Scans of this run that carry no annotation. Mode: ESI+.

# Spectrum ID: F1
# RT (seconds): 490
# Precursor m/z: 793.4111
(337.102, 63);
(338.106, 38);
(347.316, 27);
(365.133, 629);
(366.135, 128);
(369.295, 54);
(451.264, 999);
(452.268, 221);
(453.277, 21);
(479.250, 33);
(481.270, 20);
(791.452, 24)
END

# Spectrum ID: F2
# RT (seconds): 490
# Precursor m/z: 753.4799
(107.088, 38);
(257.151, 38);
(325.193, 271);
(326.202, 91);
(337.100, 51);
(407.214, 41);
(437.188, 55);
(451.269, 999);
(452.265, 302);
(453.272, 62);
(595.341, 40);
(631.429, 65);
(750.443, 46);
(753.487, 366)
END

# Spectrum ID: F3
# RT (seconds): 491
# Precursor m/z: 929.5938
(117.092, 75);
(247.143, 81);
(325.198, 143);
(337.108, 115);
(338.111, 75);
(499.372, 380);
(500.374, 165);
(501.379, 83);
(504.226, 87);
(582.672, 92);
(587.296, 83);
(908.608, 85);
(927.454, 409);
(929.589, 999)
END

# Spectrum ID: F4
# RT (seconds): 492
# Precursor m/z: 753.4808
(164.921, 120);
(229.142, 126);
(253.141, 128);
(325.197, 615);
(337.100, 157);
(437.188, 182);
(451.265, 999);
(452.265, 400);
(631.409, 176);
(632.421, 190);
(695.369, 167);
(751.389, 165);
(751.908, 139);
(753.480, 780)
END

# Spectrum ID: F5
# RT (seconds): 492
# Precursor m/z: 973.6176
(123.037, 88);
(133.083, 124);
(177.107, 76);
(296.990, 80);
(365.136, 230);
(461.249, 102);
(472.505, 90);
(498.320, 72);
(501.383, 81);
(625.783, 92);
(952.655, 161);
(953.646, 92);
(971.466, 109);
(973.626, 999)
END

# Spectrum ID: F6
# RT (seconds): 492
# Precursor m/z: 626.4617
(159.112, 175);
(217.153, 186);
(253.196, 187);
(325.196, 999);
(326.203, 214);
(327.201, 160);
(337.098, 243);
(393.348, 820);
(394.354, 307);
(395.368, 575);
(396.370, 268);
(411.360, 665);
(412.365, 418);
(623.365, 185)
END

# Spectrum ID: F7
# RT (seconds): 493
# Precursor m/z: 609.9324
(99.076, 379);
(117.085, 503);
(175.129, 639);
(186.114, 438);
(215.142, 262);
(233.174, 999);
(291.220, 424);
(365.136, 269);
(393.346, 313);
(395.362, 804);
(396.372, 586);
(429.363, 342);
(505.331, 366);
(608.377, 588)
END

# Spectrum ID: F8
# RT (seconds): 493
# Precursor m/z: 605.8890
(117.087, 430);
(133.078, 162);
(175.129, 492);
(233.170, 377);
(234.176, 168);
(261.104, 164);
(291.212, 222);
(337.102, 298);
(365.136, 999);
(366.139, 316);
(411.361, 184);
(597.372, 253);
(597.877, 187);
(603.414, 285)
END

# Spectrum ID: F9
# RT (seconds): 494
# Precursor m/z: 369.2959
(105.071, 89);
(139.029, 84);
(145.097, 63);
(146.078, 68);
(160.986, 72);
(165.168, 75);
(188.140, 106);
(188.995, 63);
(207.052, 90);
(239.199, 78);
(267.159, 68);
(303.174, 66);
(324.325, 88);
(369.296, 999)
END

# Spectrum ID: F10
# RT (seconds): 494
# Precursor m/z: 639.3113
(125.057, 20);
(133.079, 27);
(325.197, 999);
(325.269, 31);
(326.199, 104);
(337.101, 583);
(338.105, 104);
(339.105, 30);
(396.390, 23);
(462.254, 21);
(637.433, 130)
END

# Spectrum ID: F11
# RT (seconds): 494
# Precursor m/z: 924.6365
(337.105, 67);
(499.369, 22);
(907.615, 103);
(908.617, 87);
(922.010, 999);
(923.012, 290)
END

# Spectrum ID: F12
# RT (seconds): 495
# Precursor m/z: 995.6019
(133.081, 105);
(337.096, 94);
(407.231, 91);
(411.359, 86);
(429.378, 86);
(430.916, 92);
(431.380, 89);
(486.510, 104);
(529.270, 75);
(559.083, 95);
(581.274, 102);
(607.224, 78);
(680.087, 127);
(995.600, 999)
END

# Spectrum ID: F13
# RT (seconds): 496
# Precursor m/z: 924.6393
(141.159, 25);
(149.057, 20);
(185.182, 23);
(229.214, 33);
(293.207, 29);
(337.101, 84);
(547.340, 36);
(767.454, 25);
(907.612, 184);
(908.622, 69);
(909.623, 27);
(922.009, 999);
(923.009, 308)
END

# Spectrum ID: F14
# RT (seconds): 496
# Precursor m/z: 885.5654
(133.080, 131);
(179.130, 47);
(222.877, 49);
(227.120, 65);
(302.146, 46);
(412.362, 52);
(432.324, 51);
(505.351, 55);
(531.354, 55);
(745.432, 48);
(788.544, 46);
(861.015, 47);
(865.566, 53);
(885.564, 999)
END

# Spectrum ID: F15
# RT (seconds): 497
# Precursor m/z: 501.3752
(96.085, 35);
(101.055, 41);
(138.052, 43);
(143.084, 41);
(181.071, 42);
(211.088, 40);
(261.112, 116);
(289.251, 71);
(315.175, 47);
(333.269, 57);
(498.358, 44);
(499.377, 552);
(499.802, 36);
(501.374, 999)
END

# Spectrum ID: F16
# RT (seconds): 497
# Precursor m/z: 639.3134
(145.096, 28);
(173.095, 29);
(262.994, 37);
(269.132, 76);
(297.138, 33);
(325.196, 853);
(325.266, 45);
(326.205, 136);
(327.204, 38);
(337.104, 999);
(338.108, 213);
(411.361, 32);
(495.271, 31);
(637.431, 205)
END

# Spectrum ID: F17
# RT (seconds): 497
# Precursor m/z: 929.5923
(273.240, 66);
(277.212, 80);
(337.104, 539);
(338.100, 101);
(411.360, 133);
(499.374, 84);
(523.623, 71);
(591.314, 99);
(816.342, 83);
(908.624, 137);
(909.600, 66);
(927.462, 128);
(927.563, 96);
(929.592, 999)
END

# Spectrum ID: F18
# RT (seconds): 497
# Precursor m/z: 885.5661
(79.056, 48);
(99.077, 60);
(101.055, 53);
(227.124, 64);
(299.203, 52);
(327.198, 110);
(409.856, 49);
(411.363, 53);
(415.235, 51);
(460.888, 53);
(503.293, 55);
(655.441, 71);
(864.585, 127);
(885.567, 999)
END

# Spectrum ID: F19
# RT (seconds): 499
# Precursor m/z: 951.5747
(327.140, 66);
(337.104, 75);
(342.142, 65);
(422.895, 94);
(478.232, 77);
(479.330, 57);
(480.268, 63);
(491.335, 73);
(499.380, 88);
(673.842, 73);
(819.476, 63);
(890.493, 70);
(949.547, 59);
(951.570, 999)
END

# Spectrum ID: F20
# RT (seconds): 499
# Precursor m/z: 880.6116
(89.051, 97);
(141.160, 104);
(221.133, 104);
(227.123, 109);
(337.107, 122);
(437.259, 104);
(500.026, 134);
(503.298, 112);
(520.314, 105);
(547.334, 145);
(568.315, 95);
(863.581, 999);
(864.588, 724);
(877.573, 109)
END

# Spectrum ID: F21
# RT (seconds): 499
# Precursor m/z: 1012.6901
(141.157, 98);
(229.219, 100);
(365.145, 114);
(411.356, 98);
(427.738, 105);
(499.383, 138);
(503.305, 220);
(596.281, 101);
(995.664, 999);
(996.660, 422);
(1009.603, 139);
(1010.482, 112);
(1010.625, 101);
(1010.711, 96)
END

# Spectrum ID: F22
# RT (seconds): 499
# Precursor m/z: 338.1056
(78.053, 24);
(108.074, 26);
(109.058, 28);
(150.087, 156);
(152.102, 63);
(164.102, 40);
(178.114, 27);
(182.116, 24);
(194.078, 84);
(195.083, 130);
(224.125, 999);
(224.165, 38);
(225.127, 72);
(336.252, 65)
END

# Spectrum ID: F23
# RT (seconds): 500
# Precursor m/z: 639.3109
(177.109, 37);
(225.109, 35);
(325.197, 999);
(325.269, 63);
(326.198, 160);
(337.102, 913);
(338.103, 226);
(338.185, 34);
(412.369, 38);
(495.255, 35);
(636.414, 36);
(637.327, 38);
(637.381, 39);
(637.420, 109)
END

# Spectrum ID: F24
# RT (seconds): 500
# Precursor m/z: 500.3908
(121.061, 992);
(147.079, 620);
(165.087, 639);
(167.105, 249);
(227.129, 438);
(235.129, 272);
(289.252, 691);
(293.250, 256);
(315.184, 999);
(333.265, 419);
(444.231, 227);
(497.286, 279);
(498.304, 388);
(498.370, 272)
END

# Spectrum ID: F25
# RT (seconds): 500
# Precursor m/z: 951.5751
(133.083, 62);
(421.228, 53);
(473.272, 51);
(477.233, 71);
(479.255, 100);
(520.762, 65);
(539.476, 56);
(540.862, 58);
(564.956, 59);
(613.301, 51);
(635.305, 51);
(825.395, 55);
(949.425, 50);
(951.571, 999)
END

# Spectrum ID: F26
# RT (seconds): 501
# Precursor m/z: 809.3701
(337.101, 222);
(338.105, 65);
(439.197, 31);
(495.255, 999);
(496.256, 209);
(497.261, 26)
END

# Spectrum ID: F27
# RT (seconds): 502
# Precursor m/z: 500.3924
(89.053, 378);
(121.063, 639);
(123.038, 257);
(135.080, 311);
(165.086, 431);
(209.114, 355);
(261.103, 391);
(323.087, 241);
(386.156, 237);
(441.213, 999);
(497.273, 976);
(497.341, 387);
(498.273, 514);
(498.358, 610)
END

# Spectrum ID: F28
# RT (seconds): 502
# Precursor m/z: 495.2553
(89.055, 193);
(109.096, 173);
(124.994, 93);
(133.099, 135);
(145.081, 98);
(251.037, 128);
(329.083, 115);
(365.191, 161);
(383.134, 263);
(385.147, 438);
(439.193, 243);
(440.194, 109);
(441.206, 964);
(495.253, 999)
END

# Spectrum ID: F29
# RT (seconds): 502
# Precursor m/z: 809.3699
(216.917, 26);
(329.182, 23);
(337.104, 251);
(338.106, 45);
(365.135, 55);
(439.185, 29);
(495.255, 999);
(496.256, 167);
(497.262, 78);
(498.262, 27);
(499.273, 23);
(509.296, 24);
(806.547, 23);
(807.568, 24)
END

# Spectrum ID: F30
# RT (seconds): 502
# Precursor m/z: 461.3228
(121.099, 92);
(131.082, 75);
(135.113, 70);
(145.097, 93);
(155.068, 56);
(163.144, 61);
(183.112, 123);
(185.126, 64);
(197.133, 60);
(215.139, 62);
(223.136, 59);
(425.348, 59);
(458.353, 70);
(461.325, 999)
END

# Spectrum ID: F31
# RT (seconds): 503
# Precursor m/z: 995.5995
(133.079, 60);
(280.231, 48);
(352.721, 55);
(356.011, 59);
(392.180, 56);
(461.753, 50);
(495.260, 49);
(508.341, 49);
(661.670, 62);
(669.404, 48);
(786.351, 51);
(878.025, 69);
(991.592, 64);
(995.599, 999)
END

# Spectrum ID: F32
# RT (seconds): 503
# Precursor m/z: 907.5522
(109.099, 59);
(164.929, 64);
(273.237, 68);
(365.140, 77);
(411.366, 79);
(435.945, 68);
(475.297, 63);
(591.359, 61);
(592.319, 67);
(597.278, 141);
(680.639, 63);
(889.595, 57);
(905.559, 82);
(907.544, 999)
END

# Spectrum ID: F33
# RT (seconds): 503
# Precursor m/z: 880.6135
(85.098, 124);
(185.186, 236);
(227.125, 117);
(273.239, 103);
(337.097, 84);
(380.210, 85);
(414.367, 86);
(503.290, 184);
(565.296, 94);
(863.583, 999);
(863.717, 92);
(864.584, 279);
(865.591, 159);
(877.521, 124)
END

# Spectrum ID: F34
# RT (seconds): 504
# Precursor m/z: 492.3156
(89.019, 999);
(99.004, 244);
(113.021, 262);
(139.003, 375);
(145.083, 787);
(146.088, 180);
(157.008, 206);
(169.085, 233);
(185.006, 272);
(205.029, 210);
(213.000, 363);
(231.011, 143);
(307.115, 170);
(365.186, 326)
END

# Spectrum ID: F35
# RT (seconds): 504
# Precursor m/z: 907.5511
(89.059, 43);
(175.094, 53);
(184.072, 63);
(323.208, 49);
(449.300, 48);
(563.594, 43);
(591.327, 72);
(594.329, 43);
(597.270, 116);
(727.586, 53);
(903.538, 54);
(905.503, 58);
(905.584, 74);
(907.554, 999)
END

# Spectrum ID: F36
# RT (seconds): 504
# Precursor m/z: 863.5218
(91.042, 41);
(257.078, 50);
(258.966, 49);
(276.215, 41);
(349.275, 39);
(354.155, 45);
(385.218, 43);
(492.730, 38);
(551.321, 56);
(723.477, 38);
(860.542, 45);
(861.489, 49);
(861.567, 54);
(863.526, 999)
END

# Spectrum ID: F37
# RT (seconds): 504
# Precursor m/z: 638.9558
(117.088, 129);
(175.130, 161);
(233.174, 89);
(325.195, 999);
(326.199, 145);
(337.103, 896);
(338.104, 84);
(349.257, 62);
(395.367, 73);
(411.362, 49);
(412.360, 49);
(563.375, 39);
(635.419, 47);
(637.394, 77)
END

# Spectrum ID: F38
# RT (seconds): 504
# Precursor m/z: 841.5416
(337.101, 51);
(365.133, 148);
(366.141, 104);
(369.300, 97);
(425.209, 50);
(495.254, 125);
(496.260, 59);
(497.272, 203);
(499.373, 80);
(527.279, 104);
(533.368, 51);
(627.495, 51);
(820.571, 49);
(841.542, 999)
END

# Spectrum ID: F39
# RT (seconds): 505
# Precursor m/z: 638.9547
(117.086, 148);
(175.133, 72);
(186.117, 59);
(215.164, 50);
(233.172, 161);
(325.197, 999);
(326.199, 150);
(327.209, 59);
(337.099, 872);
(338.105, 175);
(389.249, 110);
(395.362, 45);
(411.365, 59);
(447.288, 63)
END

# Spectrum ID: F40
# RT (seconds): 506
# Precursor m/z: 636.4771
(117.087, 172);
(145.082, 89);
(157.102, 68);
(175.131, 270);
(233.174, 202);
(291.214, 126);
(325.195, 600);
(331.208, 57);
(337.103, 999);
(338.104, 118);
(389.251, 63);
(447.287, 73);
(465.353, 57);
(634.433, 72)
END

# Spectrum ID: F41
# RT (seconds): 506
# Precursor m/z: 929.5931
(97.096, 42);
(190.130, 37);
(294.213, 50);
(329.128, 37);
(329.233, 40);
(331.176, 36);
(337.101, 107);
(391.193, 37);
(437.240, 39);
(615.420, 94);
(908.623, 70);
(926.606, 38);
(927.469, 124);
(929.594, 999)
END

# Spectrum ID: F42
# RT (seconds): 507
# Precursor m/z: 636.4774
(117.087, 417);
(157.099, 124);
(175.129, 512);
(197.110, 75);
(233.171, 360);
(291.214, 231);
(325.199, 999);
(337.103, 933);
(338.110, 155);
(349.248, 133);
(447.287, 80);
(465.344, 85);
(505.323, 154);
(633.444, 86)
END

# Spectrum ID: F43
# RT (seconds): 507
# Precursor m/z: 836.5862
(141.162, 185);
(273.241, 207);
(337.096, 236);
(365.144, 199);
(407.159, 156);
(491.328, 131);
(495.256, 131);
(497.268, 248);
(519.293, 130);
(523.283, 411);
(679.396, 176);
(819.549, 999);
(820.547, 316);
(821.568, 132)
END

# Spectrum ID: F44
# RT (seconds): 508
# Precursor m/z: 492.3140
(89.018, 628);
(99.005, 106);
(125.093, 159);
(145.081, 999);
(155.066, 207);
(157.010, 350);
(185.001, 108);
(191.141, 151);
(205.033, 144);
(243.088, 127);
(251.044, 171);
(261.099, 106);
(299.147, 127);
(307.104, 148)
END

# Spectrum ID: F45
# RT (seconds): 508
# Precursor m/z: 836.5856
(89.057, 129);
(141.158, 139);
(161.096, 92);
(177.110, 145);
(273.239, 125);
(365.131, 140);
(495.289, 91);
(496.256, 97);
(497.269, 358);
(498.278, 97);
(819.555, 999);
(820.578, 234);
(821.557, 125);
(833.629, 90)
END

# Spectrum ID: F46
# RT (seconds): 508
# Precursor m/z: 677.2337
(149.055, 20);
(156.098, 26);
(163.072, 34);
(337.102, 412);
(338.107, 42);
(365.133, 999);
(366.137, 114);
(512.433, 40);
(514.405, 62);
(555.157, 24);
(555.192, 26);
(677.235, 208)
END

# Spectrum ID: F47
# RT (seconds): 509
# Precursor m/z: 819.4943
(133.079, 88);
(142.081, 45);
(187.782, 49);
(201.104, 47);
(207.098, 74);
(293.124, 48);
(315.318, 49);
(501.289, 79);
(503.276, 56);
(514.998, 46);
(525.345, 46);
(601.316, 61);
(796.906, 49);
(819.496, 999)
END

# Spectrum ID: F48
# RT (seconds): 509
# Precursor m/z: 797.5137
(133.079, 46);
(262.225, 38);
(337.109, 104);
(401.283, 35);
(452.267, 47);
(455.352, 38);
(483.375, 99);
(484.393, 36);
(487.297, 36);
(489.349, 39);
(552.665, 34);
(571.337, 32);
(794.509, 34);
(797.515, 999)
END

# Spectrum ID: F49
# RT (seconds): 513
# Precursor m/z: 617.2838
(131.087, 69);
(201.158, 78);
(217.194, 82);
(242.193, 71);
(331.067, 67);
(411.366, 173);
(481.265, 76);
(543.206, 105);
(561.217, 102);
(614.362, 79);
(615.300, 74);
(615.416, 403);
(615.453, 229);
(617.288, 999)
END

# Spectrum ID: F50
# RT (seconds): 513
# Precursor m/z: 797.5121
(141.156, 48);
(175.089, 53);
(217.101, 93);
(337.099, 103);
(445.307, 62);
(481.275, 999);
(482.277, 311);
(483.270, 54);
(483.383, 42);
(601.310, 298);
(602.306, 80);
(776.516, 95);
(795.531, 68);
(797.516, 603)
END

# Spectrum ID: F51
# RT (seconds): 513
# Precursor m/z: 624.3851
(180.987, 684);
(216.988, 107);
(234.997, 95);
(237.051, 86);
(244.979, 165);
(262.992, 999);
(319.055, 205);
(320.064, 85);
(325.191, 96);
(375.116, 180);
(393.127, 88);
(411.359, 89);
(449.194, 157);
(621.396, 82)
END

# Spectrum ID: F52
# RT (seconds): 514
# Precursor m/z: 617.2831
(177.111, 76);
(191.072, 57);
(203.053, 133);
(323.143, 74);
(343.165, 60);
(411.358, 60);
(544.217, 61);
(561.225, 121);
(561.343, 70);
(562.241, 96);
(613.459, 63);
(614.412, 144);
(615.435, 188);
(617.286, 999)
END

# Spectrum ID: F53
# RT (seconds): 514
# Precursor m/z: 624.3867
(180.987, 293);
(219.002, 110);
(234.995, 155);
(236.008, 72);
(237.054, 290);
(244.988, 88);
(262.992, 999);
(319.056, 166);
(375.122, 99);
(393.132, 138);
(449.195, 143);
(579.328, 123);
(621.411, 74);
(622.413, 73)
END

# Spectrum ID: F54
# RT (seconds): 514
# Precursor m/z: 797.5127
(337.104, 213);
(338.107, 66);
(367.111, 21);
(481.275, 999);
(482.279, 259);
(483.280, 38);
(483.378, 90);
(601.311, 52);
(777.538, 26);
(797.514, 260)
END

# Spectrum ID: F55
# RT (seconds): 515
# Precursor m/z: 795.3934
(141.160, 29);
(330.749, 21);
(337.101, 315);
(338.105, 71);
(479.249, 24);
(481.275, 999);
(482.277, 217);
(483.280, 60);
(483.383, 68);
(601.304, 33);
(775.524, 74);
(776.535, 57);
(777.531, 24)
END

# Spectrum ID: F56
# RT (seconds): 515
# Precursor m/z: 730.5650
(90.973, 369);
(133.084, 799);
(149.107, 372);
(177.109, 612);
(221.134, 470);
(222.144, 372);
(283.262, 458);
(299.294, 418);
(393.223, 347);
(399.237, 522);
(465.306, 335);
(467.225, 347);
(521.358, 409);
(613.413, 999)
END

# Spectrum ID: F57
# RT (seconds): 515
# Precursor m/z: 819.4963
(190.105, 31);
(213.050, 42);
(217.019, 30);
(242.285, 37);
(329.154, 30);
(365.133, 395);
(371.253, 30);
(385.217, 33);
(479.263, 136);
(481.280, 155);
(482.276, 72);
(507.263, 39);
(601.317, 39);
(819.497, 999)
END

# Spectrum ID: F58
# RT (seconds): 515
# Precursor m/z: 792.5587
(133.084, 69);
(164.914, 43);
(177.108, 60);
(199.025, 60);
(337.104, 676);
(338.107, 91);
(479.263, 54);
(481.275, 999);
(482.274, 196);
(483.384, 52);
(601.315, 60);
(775.544, 182);
(776.536, 140);
(777.556, 50)
END

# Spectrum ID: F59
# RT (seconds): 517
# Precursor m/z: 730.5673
(121.099, 467);
(133.084, 999);
(149.054, 630);
(173.127, 434);
(177.107, 583);
(179.160, 445);
(190.016, 481);
(219.124, 840);
(260.238, 481);
(283.252, 449);
(337.101, 663);
(365.129, 434);
(728.437, 593);
(728.502, 478)
END

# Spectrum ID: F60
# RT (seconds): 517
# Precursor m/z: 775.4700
(124.995, 62);
(142.937, 46);
(179.071, 57);
(184.070, 74);
(233.075, 50);
(300.285, 48);
(337.094, 84);
(365.134, 61);
(367.850, 48);
(435.207, 92);
(463.313, 58);
(465.317, 78);
(773.546, 48);
(775.470, 999)
END

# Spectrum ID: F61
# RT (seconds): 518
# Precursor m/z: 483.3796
(109.096, 96);
(141.120, 86);
(161.137, 79);
(174.075, 87);
(191.109, 94);
(208.178, 81);
(246.951, 95);
(274.192, 78);
(298.746, 78);
(425.211, 117);
(480.270, 110);
(481.288, 200);
(481.361, 98);
(483.379, 999)
END

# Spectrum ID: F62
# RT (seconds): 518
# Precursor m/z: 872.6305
(91.051, 52);
(133.080, 208);
(222.883, 51);
(226.947, 64);
(289.250, 52);
(293.274, 48);
(309.276, 999);
(310.280, 190);
(398.201, 46);
(425.242, 53);
(558.376, 46);
(601.333, 60);
(869.583, 49);
(872.629, 128)
END

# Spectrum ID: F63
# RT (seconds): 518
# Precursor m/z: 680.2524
(243.100, 24);
(337.102, 433);
(338.105, 89);
(365.134, 999);
(366.139, 159);
(367.139, 29)
END

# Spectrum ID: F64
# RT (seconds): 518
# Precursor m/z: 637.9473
(115.072, 224);
(117.086, 63);
(173.116, 84);
(175.124, 86);
(185.115, 124);
(206.134, 70);
(296.231, 66);
(325.197, 794);
(326.197, 145);
(337.103, 999);
(338.120, 106);
(387.235, 66);
(443.344, 97);
(445.287, 97)
END

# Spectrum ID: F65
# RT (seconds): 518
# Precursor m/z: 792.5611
(133.081, 151);
(177.109, 166);
(185.186, 191);
(213.046, 149);
(337.106, 566);
(338.105, 198);
(435.217, 159);
(479.256, 291);
(480.263, 126);
(481.276, 625);
(482.281, 134);
(775.534, 999);
(776.534, 224);
(790.536, 216)
END

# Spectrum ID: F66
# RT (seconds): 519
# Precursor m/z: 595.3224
(99.004, 111);
(162.973, 59);
(180.986, 544);
(198.996, 155);
(216.988, 60);
(219.003, 95);
(234.998, 192);
(237.048, 97);
(244.983, 162);
(262.993, 999);
(281.004, 97);
(319.053, 140);
(393.129, 76);
(449.196, 68)
END

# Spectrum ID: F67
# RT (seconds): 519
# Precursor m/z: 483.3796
(95.078, 57);
(105.029, 55);
(125.097, 64);
(151.136, 56);
(173.074, 54);
(174.126, 56);
(323.088, 62);
(338.099, 95);
(412.368, 71);
(463.350, 54);
(465.372, 67);
(481.280, 237);
(481.360, 155);
(483.378, 999)
END

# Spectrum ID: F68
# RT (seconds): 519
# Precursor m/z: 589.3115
(143.031, 251);
(163.048, 140);
(171.026, 193);
(189.032, 276);
(209.054, 349);
(245.096, 203);
(265.118, 307);
(323.143, 230);
(379.208, 274);
(397.219, 627);
(533.239, 252);
(535.252, 154);
(587.434, 146);
(589.306, 999)
END

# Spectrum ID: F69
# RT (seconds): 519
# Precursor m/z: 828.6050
(133.082, 111);
(309.276, 999);
(309.328, 33);
(310.280, 149);
(311.281, 81);
(337.103, 37);
(353.309, 42);
(365.136, 38);
(442.351, 28);
(484.382, 31);
(589.308, 32);
(811.580, 69);
(812.579, 44);
(828.605, 177)
END

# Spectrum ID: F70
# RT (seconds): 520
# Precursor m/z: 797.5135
(169.117, 61);
(227.124, 62);
(337.102, 142);
(338.105, 83);
(402.701, 63);
(481.283, 354);
(482.299, 77);
(483.201, 61);
(483.377, 190);
(484.382, 223);
(600.569, 68);
(776.534, 61);
(793.584, 63);
(797.518, 999)
END

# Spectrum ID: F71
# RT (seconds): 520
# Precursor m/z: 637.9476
(115.072, 63);
(133.084, 115);
(283.260, 62);
(299.291, 83);
(325.196, 576);
(326.200, 148);
(337.104, 999);
(338.102, 113);
(387.231, 65);
(389.270, 66);
(415.251, 85);
(443.352, 96);
(473.237, 65);
(623.356, 72)
END

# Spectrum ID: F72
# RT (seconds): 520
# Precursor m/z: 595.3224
(99.004, 197);
(152.993, 160);
(155.061, 86);
(162.976, 247);
(180.988, 999);
(198.998, 160);
(234.995, 130);
(238.056, 95);
(244.986, 83);
(262.994, 313);
(291.053, 99);
(319.056, 88);
(592.362, 82);
(593.344, 86)
END

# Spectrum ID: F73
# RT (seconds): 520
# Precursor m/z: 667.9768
(117.086, 579);
(175.129, 999);
(186.121, 459);
(233.172, 617);
(283.261, 298);
(291.217, 291);
(325.201, 369);
(331.203, 276);
(365.135, 566);
(366.136, 330);
(389.249, 285);
(447.292, 355);
(653.470, 183);
(665.434, 365)
END

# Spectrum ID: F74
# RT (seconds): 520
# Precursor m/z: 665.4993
(117.088, 613);
(175.129, 999);
(233.172, 340);
(291.217, 153);
(325.200, 442);
(331.204, 190);
(337.100, 317);
(365.132, 892);
(367.269, 166);
(389.254, 199);
(407.299, 276);
(447.292, 212);
(465.350, 155);
(663.429, 215)
END

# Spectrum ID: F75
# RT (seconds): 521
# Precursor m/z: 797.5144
(175.101, 70);
(195.141, 69);
(323.078, 76);
(337.104, 226);
(366.128, 73);
(367.116, 63);
(445.304, 75);
(481.278, 188);
(483.382, 209);
(484.396, 66);
(485.395, 77);
(681.344, 76);
(776.545, 95);
(797.513, 999)
END

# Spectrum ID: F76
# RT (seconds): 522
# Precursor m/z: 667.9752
(117.086, 999);
(157.118, 259);
(159.136, 189);
(175.131, 808);
(186.120, 212);
(233.171, 522);
(273.180, 182);
(291.213, 278);
(325.196, 467);
(365.135, 634);
(389.247, 220);
(505.341, 190);
(665.438, 368);
(666.440, 262)
END

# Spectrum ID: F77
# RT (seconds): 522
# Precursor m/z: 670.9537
(117.086, 174);
(157.097, 127);
(175.128, 269);
(186.119, 164);
(233.174, 267);
(291.217, 152);
(325.192, 220);
(365.133, 185);
(389.249, 251);
(447.286, 298);
(505.337, 158);
(668.469, 158);
(669.287, 97);
(670.953, 999)
END

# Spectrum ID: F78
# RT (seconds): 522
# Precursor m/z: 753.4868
(87.039, 81);
(295.219, 75);
(309.275, 113);
(311.262, 64);
(323.086, 75);
(337.101, 148);
(365.137, 143);
(383.254, 83);
(401.289, 127);
(435.218, 74);
(436.192, 69);
(436.226, 100);
(464.246, 69);
(753.486, 999)
END

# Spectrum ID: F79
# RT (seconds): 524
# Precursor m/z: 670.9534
(117.086, 468);
(157.098, 137);
(175.131, 368);
(215.140, 177);
(291.214, 287);
(331.205, 173);
(365.132, 268);
(366.139, 176);
(372.235, 133);
(389.247, 378);
(447.290, 279);
(505.334, 132);
(621.415, 201);
(670.953, 999)
END

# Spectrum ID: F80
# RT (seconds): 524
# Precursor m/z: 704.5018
(117.087, 82);
(175.128, 117);
(244.160, 66);
(365.136, 999);
(366.126, 87);
(366.145, 88);
(447.289, 111);
(505.337, 72);
(563.378, 87);
(679.458, 87);
(687.485, 214);
(688.485, 96);
(701.472, 109);
(702.485, 113)
END

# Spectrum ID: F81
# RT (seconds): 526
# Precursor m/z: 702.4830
(115.073, 67);
(157.114, 53);
(175.129, 80);
(186.116, 59);
(195.144, 64);
(233.169, 137);
(273.177, 61);
(389.256, 56);
(447.296, 86);
(505.325, 69);
(621.412, 75);
(687.477, 228);
(688.490, 125);
(702.487, 999)
END

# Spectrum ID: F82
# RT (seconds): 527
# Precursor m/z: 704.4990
(133.083, 50);
(157.119, 46);
(175.128, 48);
(337.102, 32);
(365.135, 455);
(366.137, 57);
(427.288, 31);
(563.366, 36);
(564.383, 34);
(679.461, 56);
(687.480, 159);
(688.483, 96);
(701.479, 999);
(702.480, 531)
END

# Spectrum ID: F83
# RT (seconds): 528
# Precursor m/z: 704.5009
(117.085, 82);
(157.117, 70);
(163.071, 109);
(175.131, 159);
(185.187, 94);
(233.165, 115);
(291.215, 124);
(337.113, 77);
(365.132, 999);
(366.139, 159);
(687.477, 352);
(688.486, 152);
(701.478, 885);
(702.478, 584)
END

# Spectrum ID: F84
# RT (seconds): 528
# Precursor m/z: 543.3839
(177.050, 262);
(179.070, 177);
(205.046, 135);
(207.061, 162);
(223.059, 467);
(233.052, 94);
(241.069, 201);
(251.051, 999);
(251.125, 101);
(269.066, 138);
(279.119, 126);
(325.136, 90);
(541.401, 132);
(543.390, 498)
END

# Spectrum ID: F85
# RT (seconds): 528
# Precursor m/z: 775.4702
(184.068, 133);
(225.179, 81);
(245.151, 82);
(249.208, 116);
(296.260, 95);
(297.277, 154);
(327.186, 89);
(337.103, 367);
(338.106, 105);
(364.322, 86);
(578.507, 97);
(596.537, 183);
(773.553, 134);
(775.465, 999)
END

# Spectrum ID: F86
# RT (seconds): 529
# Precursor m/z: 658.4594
(115.070, 46);
(135.110, 27);
(139.136, 26);
(161.128, 28);
(175.157, 29);
(179.023, 26);
(261.111, 26);
(282.288, 26);
(309.278, 49);
(310.283, 28);
(337.101, 33);
(373.204, 28);
(411.339, 26);
(658.456, 999)
END

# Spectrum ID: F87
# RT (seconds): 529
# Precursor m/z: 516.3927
(125.091, 86);
(133.096, 98);
(167.139, 92);
(247.168, 110);
(262.108, 93);
(279.228, 107);
(325.216, 96);
(331.192, 132);
(382.286, 105);
(473.287, 117);
(479.280, 86);
(513.351, 227);
(514.387, 90);
(516.400, 999)
END

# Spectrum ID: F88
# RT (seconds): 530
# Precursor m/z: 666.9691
(115.072, 304);
(173.111, 135);
(175.131, 166);
(231.157, 182);
(233.173, 176);
(259.161, 138);
(289.207, 146);
(325.197, 751);
(337.113, 143);
(365.132, 999);
(366.133, 194);
(502.444, 134);
(665.435, 942);
(666.966, 146)
END

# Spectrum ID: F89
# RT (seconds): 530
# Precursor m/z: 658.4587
(111.110, 66);
(115.069, 116);
(189.110, 50);
(275.085, 54);
(359.181, 49);
(423.363, 51);
(445.290, 73);
(455.273, 57);
(485.293, 55);
(590.341, 51);
(642.476, 50);
(643.458, 54);
(655.478, 82);
(658.456, 999)
END

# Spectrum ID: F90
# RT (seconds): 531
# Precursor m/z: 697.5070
(87.039, 204);
(133.082, 174);
(175.131, 336);
(233.168, 266);
(309.276, 999);
(310.277, 217);
(313.219, 118);
(337.099, 205);
(349.250, 132);
(367.063, 151);
(679.484, 137);
(694.497, 118);
(695.409, 122);
(697.498, 147)
END

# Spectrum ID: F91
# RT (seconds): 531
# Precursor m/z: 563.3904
(165.082, 219);
(207.097, 357);
(207.133, 999);
(208.135, 98);
(239.048, 120);
(249.146, 104);
(251.119, 434);
(267.160, 104);
(309.275, 278);
(310.288, 102);
(325.187, 156);
(325.217, 94);
(560.422, 110);
(561.419, 134)
END

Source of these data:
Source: Homo sapiens
MS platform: maXis
Study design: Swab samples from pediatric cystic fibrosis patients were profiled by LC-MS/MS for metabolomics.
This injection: method: maXis LC-MS/MS; clinical group: pediatric cystic fibrosis
Project: Pediatric CF samples
